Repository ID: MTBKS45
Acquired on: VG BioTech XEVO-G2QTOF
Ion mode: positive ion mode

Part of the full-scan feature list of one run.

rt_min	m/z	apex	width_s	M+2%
5.21	184.987	3.3e2	1	-
5.22	199.988	4.0e2	3	-
5.22	158.003	3.4e2	2	-
5.22	128.953	3.0e2	2	-
5.22	182.985	4.8e2	3	-
5.22	128.950	4.1e2	3	-
5.23	171.997	3.4e2	1	-
5.24	158.004	4.4e2	1	-
5.24	176.971	2.8e2	1	-
5.24	141.957	5.0e2	1	-
5.25	112.018	6.3e2	1	-
5.26	158.002	2.8e2	3	-
5.27	336.110	5.8e2	2	-
5.27	171.996	3.6e2	1	-
5.28	207.064	5.0e2	1	-
5.29	171.993	3.6e2	1	-
5.30	823.342	3.0e2	1	-
5.30	171.149	3.0e2	3	-
5.30	398.159	3.5e2	1	-
5.30	398.166	2.8e2	2	-
5.30	202.127	3.1e2	1	-
5.31	158.005	3.2e2	2	-
5.32	184.985	3.7e2	2	-
5.32	113.963	3.6e2	4	-
5.32	199.991	3.1e2	1	-
5.33	158.000	3.0e2	0	-
5.33	169.978	2.7e2	3	-
5.34	128.949	4.3e2	1	-
5.34	128.952	4.6e2	2	-
5.34	182.985	4.5e2	5	-
5.34	171.995	3.5e2	2	-
5.35	184.989	2.6e2	2	-
5.36	199.987	5.0e2	2	-
5.36	169.978	3.5e2	1	-
5.39	158.003	3.6e2	3	-
5.39	171.148	2.7e2	2	-
5.39	171.993	3.3e2	3	-
5.39	158.001	3.0e2	1	-
5.40	113.961	3.2e2	2	-
5.40	279.096	3.7e2	1	-
5.40	113.965	3.2e2	2	-
5.40	110.522	2.8e2	1	-
5.41	503.324	3.5e2	1	-
5.41	158.005	2.8e2	2	-
5.42	158.000	3.1e2	0	-
5.42	209.154	2.9e2	1	-
5.42	544.217	2.7e2	2	-
5.43	335.060	2.8e2	1	-
5.43	156.965	3.2e2	0	-
5.43	161.094	3.3e2	1	-
5.45	179.108	6.4e2	2	-
5.45	179.102	3.0e2	1	-
5.45	163.111	3.0e2	1	-
5.45	158.006	3.5e2	1	-
5.45	113.963	2.6e2	2	-
5.46	161.096	6.1e2	2	-
5.46	526.203	3.7e2	1	-
5.47	421.186	4.9e2	1	-
5.47	596.110	2.8e2	1	-
5.47	560.229	2.7e2	1	-
5.47	581.163	4.3e2	1	-
5.47	560.234	3.9e2	3	-
5.47	526.194	3.6e2	1	-
5.47	596.123	5.4e2	2	-
5.47	507.185	3.9e2	2	-
5.48	133.101	5.0e2	1	-
5.48	141.958	4.9e2	1	-
5.49	597.124	3.8e2	2	-
5.49	403.176	2.9e2	3	-
5.49	158.003	4.5e2	5	-
5.49	581.163	3.2e2	1	-
5.49	159.965	3.1e2	1	-
5.49	209.153	3.4e2	0	-
5.50	171.149	2.8e2	2	-
5.50	171.994	3.9e2	3	-
5.50	154.990	3.2e2	5	-
5.50	182.985	4.6e2	1	-
5.50	199.991	4.3e2	2	-
5.50	421.189	3.9e2	1	-
5.50	596.121	3.0e2	0	-
5.51	184.985	2.8e2	1	-
5.52	171.151	3.1e2	1	-
5.53	130.964	4.2e2	2	-
5.53	182.987	4.8e2	1	-
5.54	169.977	2.7e2	2	-
5.54	182.984	4.4e2	2	-
5.54	113.964	3.8e2	3	-
5.54	110.521	3.3e2	0	-
5.55	130.008	2.7e2	2	-
5.55	158.004	4.8e2	2	-
5.55	141.960	4.1e2	2	-
5.55	559.194	4.1e2	1	-
5.55	111.522	2.8e2	1	-
5.56	199.988	3.3e2	1	-
5.56	171.993	2.7e2	3	-
5.57	559.196	4.0e2	0	-
5.57	154.991	3.9e2	2	-
5.58	184.984	2.8e2	1	-
5.58	184.988	3.5e2	1	-
5.58	559.210	3.0e2	1	-
